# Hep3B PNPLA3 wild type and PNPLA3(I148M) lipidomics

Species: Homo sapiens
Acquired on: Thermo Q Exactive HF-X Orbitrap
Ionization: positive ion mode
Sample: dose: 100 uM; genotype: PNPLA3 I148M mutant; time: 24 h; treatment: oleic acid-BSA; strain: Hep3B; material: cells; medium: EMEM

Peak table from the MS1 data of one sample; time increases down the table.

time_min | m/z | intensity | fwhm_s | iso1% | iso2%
8.94 | 637.6239 | 1.2e6 | 25 | - | -
8.95 | 821.5321 | 5.4e6 | 7 | 45 | 14
8.95 | 623.5030 | 4.5e6 | 5 | 42 | 13
8.95 | 843.5141 | 2.8e6 | 6 | 56 | 12
8.95 | 750.5639 | 2.1e6 | 10 | 44 | -
8.95 | 702.5059 | 1.6e6 | 37 | 46 | -
8.95 | 865.4957 | 6.1e5 | 8 | 59 | -
8.97 | 900.5591 | 5.6e6 | 5 | 57 | 17
8.97 | 697.5250 | 4.3e6 | 8 | 40 | 9
8.97 | 883.5328 | 1.8e6 | 5 | 55 | 19
8.97 | 905.5153 | 9.2e5 | 5 | 49 | 13
8.97 | 803.5201 | 7.4e5 | 8 | 34 | -
8.97 | 878.5689 | 6.7e5 | 9 | 50 | 22
8.98 | 722.5327 | 6.6e5 | 12 | - | -
8.98 | 848.5797 | 5.3e5 | 12 | 55 | -
9.11 | 702.6489 | 6.2e5 | 26 | - | -
9.12 | 679.5751 | 1.1e6 | 25 | 45 | -
9.14 | 657.5924 | 4.3e6 | 38 | 47 | -
9.14 | 639.5824 | 9.9e5 | 27 | - | -
9.14 | 808.5131 | 7.8e5 | 10 | 58 | 21
9.14 | 674.6198 | 6.2e5 | 33 | - | -
9.20 | 1153.7197 | 1.6e6 | 6 | 60 | 27
9.20 | 531.4077 | 6.5e5 | 8 | 42 | -
9.21 | 798.5653 | 1.1e6 | 13 | - | -
9.21 | 637.6244 | 1.1e6 | 33 | 43 | -
9.23 | 700.4883 | 2.4e6 | 12 | 44 | -
9.23 | 764.5441 | 1.8e6 | 14 | 43 | -
9.23 | 311.2578 | 1.3e6 | 14 | 15 | -
9.24 | 728.5216 | 3.9e6 | 33 | 43 | -
9.24 | 747.5170 | 6.7e5 | 13 | - | -
9.24 | 739.5148 | 6.6e5 | 6 | 52 | 21
9.24 | 800.5196 | 5.4e5 | 12 | - | -
9.26 | 736.4908 | 6.1e6 | 6 | 42 | 12
9.26 | 683.6084 | 2.3e6 | 106 | 48 | -
9.26 | 814.5585 | 1.9e6 | 8 | 42 | -
9.26 | 361.2735 | 8.1e5 | 7 | 29 | -
9.26 | 799.5683 | 5.3e5 | 13 | - | -
9.27 | 824.5803 | 8.9e5 | 14 | 57 | -
9.27 | 797.5314 | 6.2e5 | 7 | - | -
9.30 | 746.6718 | 1.7e6 | 5 | - | -
9.32 | 780.5318 | 1.2e6 | 4 | 43 | 20
9.32 | 659.5125 | 7.7e5 | 45 | 30 | -
9.33 | 854.5689 | 2.7e6 | 11 | 53 | 21
9.33 | 766.5375 | 2.1e6 | 14 | 49 | -
9.35 | 1010.6626 | 6.3e5 | 8 | 65 | 29
9.35 | 659.6005 | 5.2e5 | 38 | - | -
9.37 | 746.6716 | 1.8e6 | 5 | - | -
9.37 | 840.5737 | 1.4e6 | 7 | 40 | -
9.38 | 634.4795 | 6.3e5 | 15 | 45 | -
9.42 | 900.5595 | 2.4e6 | 6 | 59 | -
9.42 | 942.5816 | 9.4e5 | 6 | 54 | 19
9.42 | 883.5323 | 6.6e5 | 7 | 64 | -
9.44 | 623.5027 | 1.8e6 | 6 | 43 | -
9.44 | 773.5316 | 1.1e6 | 8 | 37 | -
9.44 | 795.5147 | 6.1e5 | 7 | 37 | -
9.46 | 790.5570 | 3.1e6 | 8 | 44 | -
9.46 | 826.5352 | 3.0e6 | 11 | 58 | 16
9.46 | 337.2734 | 2.2e6 | 7 | 19 | -
9.46 | 874.5570 | 1.2e6 | 9 | 45 | -
9.46 | 793.5575 | 1.0e6 | 12 | - | -
9.46 | 748.5516 | 9.5e5 | 23 | - | -
9.47 | 777.5213 | 5.9e5 | 10 | - | -
9.49 | 727.5741 | 2.8e6 | 10 | 42 | 10
9.50 | 746.6722 | 1.5e6 | 8 | - | -
9.50 | 710.0167 | 8.5e5 | 6 | - | -
9.50 | 699.0898 | 8.2e5 | 6 | - | -
9.50 | 880.5846 | 7.9e5 | 10 | 58 | 27
9.50 | 850.5963 | 6.2e5 | 11 | 52 | -
9.50 | 749.5577 | 5.6e5 | 18 | - | -
9.52 | 776.5190 | 1.2e6 | 15 | - | -
9.52 | 716.5208 | 1.1e6 | 31 | 50 | -
9.55 | 704.4492 | 9.8e5 | 13 | - | -
9.55 | 742.4775 | 9.3e5 | 16 | 46 | -
9.55 | 931.5288 | 9.1e5 | 6 | 69 | -
9.56 | 926.5745 | 5.8e6 | 6 | 62 | 18
9.56 | 649.5184 | 4.3e6 | 6 | 53 | 12
9.56 | 909.5478 | 1.9e6 | 6 | 59 | 20
9.56 | 784.4872 | 8.0e5 | 15 | - | -
9.56 | 621.4866 | 5.3e5 | 14 | 34 | -
9.58 | 750.5073 | 6.6e5 | 10 | 68 | -
9.62 | 677.5588 | 3.7e6 | 11 | 38 | -
9.62 | 746.6694 | 1.4e6 | 12 | - | -
9.62 | 566.4183 | 1.1e6 | 7 | 32 | -
9.62 | 662.4746 | 8.5e5 | 16 | 45 | -
9.62 | 830.4966 | 8.4e5 | 6 | 45 | -
9.62 | 608.4643 | 8.0e5 | 14 | 42 | -
9.62 | 623.5020 | 7.2e5 | 7 | - | -
9.64 | 712.4908 | 2.1e6 | 6 | 49 | 12
9.67 | 746.6727 | 1.4e6 | 6 | - | -
9.70 | 830.5689 | 4.6e6 | 16 | 57 | -
9.71 | 856.5102 | 1.2e6 | 6 | 80 | 34
9.71 | 924.2695 | 5.7e5 | 5 | 82 | 46
9.76 | 742.5375 | 1.0e6 | 42 | - | -
9.77 | 881.5147 | 2.4e6 | 6 | 53 | 19
9.77 | 721.5859 | 1.2e6 | 11 | 46 | -
9.77 | 369.3512 | 5.9e5 | 18 | - | -
9.77 | 708.5533 | 5.8e5 | 12 | - | -
9.79 | 859.5325 | 7.7e6 | 6 | 54 | 16
9.79 | 1227.7567 | 5.6e6 | 7 | 65 | 28
9.79 | 788.5220 | 2.7e6 | 9 | 56 | 16
9.79 | 1244.7828 | 2.3e6 | 7 | 80 | 29
9.79 | 1040.6731 | 8.4e5 | 9 | 59 | -
9.79 | 897.4796 | 7.2e5 | 4 | - | -
9.79 | 597.4876 | 5.3e5 | 7 | - | -
9.80 | 711.5405 | 7.7e6 | 8 | 44 | 11
9.80 | 802.5350 | 5.0e6 | 11 | 43 | -
9.80 | 1249.7382 | 2.0e6 | 7 | 70 | 33
9.80 | 768.4926 | 1.6e6 | 12 | 50 | -
9.80 | 730.5970 | 1.4e6 | 23 | - | -
9.80 | 731.6175 | 9.0e5 | 22 | - | -
9.80 | 736.5467 | 7.3e5 | 12 | 51 | -
9.82 | 750.5634 | 1.5e6 | 11 | 45 | -
9.82 | 730.6562 | 6.3e5 | 18 | - | -
9.83 | 774.5710 | 2.0e6 | 18 | 41 | -
9.83 | 688.4907 | 1.8e6 | 10 | 65 | -
9.83 | 857.5885 | 1.4e6 | 18 | - | -
9.83 | 816.5735 | 9.4e5 | 8 | 78 | -
9.85 | 840.5728 | 2.1e6 | 8 | 46 | 18
9.85 | 736.3406 | 1.2e6 | 10 | - | -
9.85 | 724.8012 | 1.2e6 | 10 | - | -
9.85 | 689.4910 | 1.1e6 | 13 | - | -
9.85 | 363.2889 | 9.0e5 | 7 | - | -
9.85 | 387.2889 | 7.1e5 | 10 | - | -
9.85 | 340.2926 | 6.9e5 | 14 | - | -
9.85 | 762.5425 | 6.0e5 | 4 | - | -
9.85 | 731.6007 | 5.5e5 | 16 | - | -
9.85 | 725.7919 | 5.1e5 | 15 | - | -
9.86 | 737.3572 | 5.7e5 | 9 | - | -
9.86 | 1574.1011 | 5.6e5 | 8 | 80 | -
9.86 | 730.1783 | 5.2e5 | 15 | - | -
9.88 | 852.5591 | 7.4e6 | 7 | 46 | 22
9.88 | 856.5846 | 2.2e6 | 21 | - | -
9.88 | 923.4962 | 1.8e6 | 8 | - | -
9.88 | 1615.0797 | 1.5e6 | 8 | 92 | -
9.88 | 826.5943 | 8.5e5 | 23 | - | -
9.88 | 894.7012 | 7.5e5 | 6 | - | -
9.88 | 1720.0778 | 6.1e5 | 4 | 77 | -
9.88 | 630.1167 | 5.7e5 | 6 | - | -
9.89 | 339.2890 | 3.3e6 | 10 | - | -
9.89 | 549.4872 | 2.8e6 | 19 | 34 | -
9.89 | 930.6038 | 1.2e6 | 11 | 53 | -
9.89 | 603.2918 | 6.9e5 | 5 | - | -
9.89 | 858.5903 | 5.4e5 | 15 | - | -
9.89 | 930.5160 | 5.2e5 | 10 | - | -
9.91 | 1770.0873 | 2.6e6 | 5 | 94 | 64
9.91 | 214.3677 | 1.2e6 | 13 | - | -
9.91 | 1792.0706 | 1.0e6 | 7 | 143 | 59
9.91 | 361.2733 | 6.6e5 | 6 | - | -
9.91 | 1738.1056 | 6.1e5 | 4 | - | -
9.91 | 958.6003 | 5.7e5 | 4 | - | -
9.92 | 924.5025 | 1.1e6 | 9 | - | -
9.92 | 1787.6188 | 1.0e6 | 3 | 62 | -
9.92 | 581.3082 | 6.5e5 | 8 | - | -
9.92 | 730.6367 | 6.1e5 | 21 | - | -
9.94 | 792.5534 | 5.5e6 | 13 | 51 | 16
9.94 | 776.5788 | 1.6e6 | 13 | 46 | -
9.94 | 929.5123 | 1.0e6 | 11 | - | -
9.95 | 810.5770 | 6.7e5 | 8 | - | -
9.97 | 784.5120 | 7.6e6 | 8 | 44 | 15
9.97 | 734.4965 | 5.4e6 | 11 | 46 | 11
9.97 | 911.5648 | 1.0e6 | 7 | 47 | -
9.98 | 651.5343 | 2.2e6 | 6 | 58 | 17
10.00 | 928.5908 | 3.2e6 | 6 | 62 | -
10.00 | 719.5702 | 2.4e6 | 10 | 43 | -
10.00 | 720.4953 | 1.6e6 | 7 | 60 | -
10.00 | 806.4970 | 5.3e5 | 6 | - | -
10.01 | 747.6788 | 7.3e5 | 24 | - | -
10.04 | 714.5055 | 3.2e6 | 15 | 49 | -
10.07 | 601.5187 | 6.5e6 | 6 | 38 | 9
10.07 | 778.5354 | 6.4e6 | 27 | 50 | -
10.07 | 878.5750 | 5.8e6 | 6 | 47 | 17
10.07 | 861.5481 | 1.9e6 | 6 | 59 | 19
10.07 | 883.5296 | 8.3e5 | 6 | 59 | -
10.07 | 794.5077 | 5.8e5 | 12 | - | -
10.09 | 750.5080 | 2.5e6 | 8 | 44 | -
10.09 | 832.5109 | 1.3e6 | 12 | 62 | -
10.10 | 818.5690 | 3.3e6 | 14 | - | -
10.12 | 756.6342 | 5.7e5 | 10 | - | -
10.13 | 715.5743 | 4.7e6 | 14 | 44 | 10
10.13 | 746.6613 | 1.2e6 | 25 | - | -
10.13 | 1065.7055 | 5.3e5 | 11 | 59 | -
10.15 | 835.5878 | 2.0e6 | 13 | 26 | -
10.15 | 819.5716 | 1.9e6 | 13 | 29 | -
10.15 | 818.5084 | 1.7e6 | 12 | 60 | -
10.15 | 782.4945 | 8.1e5 | 13 | - | -
10.16 | 1046.6589 | 3.8e6 | 8 | 61 | 23
10.16 | 723.6011 | 2.5e6 | 20 | 47 | 15
10.16 | 824.5910 | 1.5e6 | 11 | 52 | -
10.16 | 747.5174 | 8.1e5 | 14 | 42 | -
10.16 | 722.5688 | 7.6e5 | 36 | - | -
10.16 | 938.5106 | 5.5e5 | 10 | 73 | -
10.16 | 870.5225 | 5.4e5 | 13 | - | -
10.18 | 1041.7035 | 3.4e6 | 7 | 50 | 19
10.18 | 520.5083 | 2.1e6 | 7 | 32 | -
10.18 | 1006.6680 | 1.7e6 | 7 | 65 | -
10.18 | 786.9667 | 8.7e5 | 6 | - | -
10.19 | 836.5438 | 4.0e6 | 10 | 52 | 19
10.19 | 774.2178 | 9.0e5 | 6 | - | -
10.22 | 776.5217 | 4.3e6 | 8 | 51 | -
10.24 | 282.2789 | 5.8e5 | 107 | - | -
